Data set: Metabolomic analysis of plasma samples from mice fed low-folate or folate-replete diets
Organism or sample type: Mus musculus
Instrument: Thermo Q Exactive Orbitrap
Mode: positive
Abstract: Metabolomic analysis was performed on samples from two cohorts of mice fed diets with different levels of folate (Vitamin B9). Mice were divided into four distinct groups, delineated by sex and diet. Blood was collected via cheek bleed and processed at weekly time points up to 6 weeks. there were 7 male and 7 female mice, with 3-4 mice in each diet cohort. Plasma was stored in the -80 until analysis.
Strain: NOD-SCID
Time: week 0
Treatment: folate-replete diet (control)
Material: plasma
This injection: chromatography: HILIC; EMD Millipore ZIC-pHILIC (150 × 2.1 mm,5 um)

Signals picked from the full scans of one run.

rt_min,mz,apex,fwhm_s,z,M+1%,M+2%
13.92,915.457,1.9e5,8,-,-,-
13.92,918.126,1.1e5,6,-,-,-
13.94,803.466,3.3e5,8,-,-,-
13.94,910.260,3.1e5,24,-,-,-
13.94,858.303,9.9e4,12,-,-,-
13.94,396.916,8.5e4,16,-,-,-
13.94,164.930,8.4e4,19,-,-,-
13.94,133.086,7.9e4,59,-,-,-
13.96,910.461,4.6e5,16,-,-,-
13.96,975.280,4.5e5,6,-,-,-
13.96,853.557,4.5e5,12,-,-,-
13.96,910.395,3.7e5,8,-,-,-
13.96,853.430,2.6e5,23,-,-,-
13.96,975.422,2.4e5,18,-,-,-
13.96,918.395,1.4e5,8,-,-,-
13.96,858.618,1.3e5,15,-,-,-
13.96,860.931,1.2e5,13,-,-,-
13.96,983.851,8.6e4,11,-,-,-
13.98,975.137,3.4e5,5,-,-,-
13.98,853.495,3.2e5,8,-,-,-
13.98,853.244,2.0e5,14,2,139,-
13.98,758.827,1.6e5,11,-,-,-
13.98,70.065,1.6e5,7,-,-,-
13.98,915.725,1.3e5,12,-,-,-
13.98,852.430,1.1e5,10,-,-,-
13.98,384.221,7.3e4,70,-,-,-
14.00,853.619,3.0e5,16,-,-,-
14.00,803.408,2.9e5,13,-,-,-
14.00,975.208,2.7e5,22,-,-,-
14.00,758.773,1.8e5,19,-,-,-
14.00,858.489,9.6e4,7,-,-,-
14.02,910.195,3.0e5,13,3,87,-
14.02,910.661,1.2e5,7,-,-,-
14.02,861.181,1.1e5,12,-,-,-
14.04,803.172,3.2e5,19,-,-,-
14.04,910.062,2.4e5,13,-,-,-
14.04,910.727,2.0e5,7,-,-,-
14.04,853.805,1.9e5,23,-,-,-
14.04,212.106,9.2e4,10,-,-,-
14.04,115.075,8.1e4,68,-,-,-
14.04,199.169,7.7e4,76,-,-,-
14.06,910.593,2.2e5,7,-,-,-
14.06,917.991,1.3e5,10,-,-,-
14.08,175.111,6.3e5,14,-,-,-
14.08,803.348,3.1e5,10,-,-,-
14.08,853.682,3.0e5,25,-,-,-
14.08,803.289,2.6e5,33,-,-,-
14.08,175.108,2.4e5,13,-,-,-
14.08,157.108,2.1e5,23,-,-,-
14.08,803.584,2.0e5,16,-,-,-
14.08,253.096,1.2e5,26,-,-,-
14.08,758.940,1.1e5,18,-,-,-
14.10,175.126,5.7e5,17,-,-,-
14.10,116.071,5.4e5,26,-,-,-
14.10,910.127,2.9e5,19,-,-,-
14.10,975.063,2.6e5,18,-,-,-
14.12,386.206,6.8e5,20,1,14,-
14.12,179.090,3.1e5,20,-,-,-
14.12,975.136,2.1e5,7,-,-,-
14.12,135.096,1.2e5,43,-,-,-
14.12,180.074,1.2e5,18,-,-,-
14.12,80.049,9.5e4,50,-,-,-
14.12,803.052,9.1e4,8,-,-,-
14.14,371.212,4.7e5,13,-,-,-
14.14,198.104,1.6e5,16,-,-,-
14.14,219.109,1.2e5,17,-,-,-
14.14,911.723,1.1e5,7,-,-,-
14.14,381.220,1.1e5,10,-,-,-
14.14,137.106,1.1e5,27,-,-,-
14.14,259.075,1.0e5,28,-,-,-
14.14,254.092,9.9e4,17,-,-,-
14.14,408.188,9.5e4,8,-,-,-
14.14,114.103,8.0e4,12,-,-,-
14.16,238.115,1.6e5,20,-,-,-
14.16,803.112,9.6e4,13,-,-,-
14.18,70.065,3.7e5,22,-,-,-
14.18,175.130,2.7e5,18,-,-,-
14.18,213.075,2.1e5,19,-,-,-
14.18,393.194,1.9e5,13,-,-,-
14.18,349.230,1.8e5,12,-,-,-
14.18,175.132,1.5e5,11,-,-,-
14.18,184.130,1.5e5,19,-,-,-
14.18,241.065,1.1e5,16,-,-,-
14.18,131.129,8.6e4,10,-,-,-
14.20,184.124,4.4e5,23,-,-,-
14.20,175.057,3.5e5,18,-,-,-
14.20,931.294,1.4e5,24,-,-,-
14.20,167.104,1.3e5,19,-,-,-
14.20,758.719,1.2e5,7,-,-,-
14.20,138.105,1.1e5,23,-,-,-
14.20,237.081,1.1e5,19,-,-,-
14.20,415.176,9.0e4,11,-,-,-
14.20,434.334,8.1e4,57,-,-,-
14.20,391.053,8.0e4,12,-,-,-
14.22,175.127,5.6e5,18,-,-,-
14.22,235.057,2.0e5,17,-,-,-
14.22,207.109,1.8e5,22,-,-,-
14.22,931.095,1.8e5,16,-,-,-
14.22,131.101,8.6e4,17,-,-,-
14.24,175.182,2.6e5,19,-,-,-
14.24,910.126,1.3e5,7,-,-,-
14.24,981.065,1.0e5,8,-,-,-
14.24,219.195,7.6e4,27,-,-,-
14.24,175.134,7.6e4,10,-,-,-
14.24,776.078,7.6e4,7,-,-,-
14.24,249.185,7.3e4,36,-,-,-
14.26,844.846,1.7e5,11,-,-,-
14.26,845.449,1.5e5,8,-,-,-
14.26,229.091,1.1e5,19,-,-,-
14.30,931.493,1.4e5,20,-,-,-
14.30,845.248,1.1e5,25,-,-,-
14.32,845.048,1.5e5,18,-,-,-
14.32,930.895,1.4e5,8,-,-,-
14.34,910.193,1.5e5,5,-,-,-
14.36,137.105,1.1e5,12,-,-,-
14.38,731.888,9.8e4,15,-,-,-
14.40,853.370,1.4e5,6,-,-,-
14.40,878.061,7.9e4,19,-,-,-
14.42,877.660,1.7e5,13,-,-,-
14.44,877.862,1.3e5,25,-,-,-
14.46,768.936,1.0e5,16,-,-,-
14.48,877.462,1.5e5,22,-,-,-
14.48,135.096,1.2e5,8,-,-,-
14.48,731.552,1.1e5,24,-,-,-
14.48,849.840,7.4e4,8,-,-,-
14.52,769.271,1.1e5,16,-,-,-
14.54,659.519,1.7e5,17,-,-,-
14.54,659.234,1.2e5,22,-,-,-
14.54,135.107,1.0e5,24,-,-,-
14.54,142.948,9.9e4,110,-,-,-
14.56,769.438,1.2e5,12,-,-,-
14.56,803.288,9.8e4,13,-,-,-
14.56,96.957,8.0e4,7,-,-,-
14.59,724.242,1.4e5,18,-,-,-
14.59,621.066,1.3e5,11,-,-,-
14.59,659.663,1.1e5,19,-,-,-
14.59,803.445,8.9e4,18,-,-,-
14.59,384.221,7.4e4,47,-,-,-
14.61,868.887,1.0e5,15,-,-,-
14.61,136.076,8.8e4,153,-,-,-
14.61,714.738,8.3e4,13,-,-,-
14.63,189.135,2.7e5,22,-,-,-
14.63,803.648,1.2e5,12,-,-,-
14.63,853.555,1.0e5,12,-,-,-
14.65,975.205,1.0e5,10,-,-,-
14.65,853.495,9.0e4,11,-,-,-
14.65,172.153,8.3e4,101,-,-,-
14.67,724.409,1.1e5,18,-,-,-
14.67,724.576,9.9e4,15,-,-,-
14.69,869.290,8.6e4,11,-,-,-
14.71,616.175,2.9e5,42,1,41,-
14.75,659.377,1.1e5,27,-,-,-
14.75,135.096,1.1e5,30,-,-,-
14.75,115.075,7.6e4,55,-,-,-
14.75,714.905,7.4e4,16,-,-,-
14.85,164.067,9.3e4,149,-,-,-
14.89,126.055,8.6e4,65,-,-,-
14.91,674.231,1.6e5,85,-,-,-
14.93,212.105,1.2e5,35,-,-,-
14.93,928.779,1.1e5,8,-,-,-
14.97,839.441,1.3e5,25,-,-,-
14.99,673.229,5.0e5,119,-,-,-
15.01,839.844,9.0e4,19,-,-,-
15.03,839.642,1.2e5,19,-,-,-
15.03,840.044,1.1e5,11,-,-,-
15.03,199.169,8.0e4,22,-,-,-
15.05,839.240,9.9e4,15,-,-,-
15.11,141.051,7.7e4,49,-,-,-
15.13,918.975,8.3e4,8,-,-,-
15.15,910.126,9.1e4,16,-,-,-
15.15,947.896,7.8e4,11,-,-,-
15.15,97.040,7.6e4,15,-,-,-
15.17,139.018,9.9e4,187,-,-,-
15.17,233.968,7.9e4,13,-,-,-
15.19,138.055,3.0e5,116,-,-,-
15.21,290.087,2.0e5,87,-,-,-
15.25,212.105,1.6e5,52,-,-,-
15.27,173.117,7.8e4,21,-,-,-
15.29,135.096,1.3e5,27,-,-,-
15.31,218.936,7.9e4,68,-,-,-
15.33,400.887,1.0e5,199,-,-,-
15.33,195.123,8.3e4,13,-,-,-
15.37,121.028,8.9e4,97,-,-,-
15.39,97.991,1.7e5,249,-,-,-
15.41,150.121,8.6e4,74,-,-,-
15.41,220.925,8.1e4,155,-,-,-
15.49,135.097,1.1e5,10,-,-,-
15.49,91.075,7.5e4,13,-,-,-
15.49,308.098,7.5e4,57,-,-,-
15.49,378.900,7.4e4,25,-,-,-
15.52,249.185,8.9e4,81,-,-,-
15.58,135.096,1.3e5,32,-,-,-
15.58,391.960,1.3e5,172,-,-,-
15.60,97.040,7.5e4,16,-,-,-
15.64,228.196,3.0e5,206,-,-,-
15.64,948.717,1.5e5,7,-,-,-
15.70,74.096,7.8e4,64,-,-,-
15.70,135.143,7.7e4,137,-,-,-
15.76,212.105,2.2e5,57,-,-,-
15.76,135.107,1.4e5,76,-,-,-
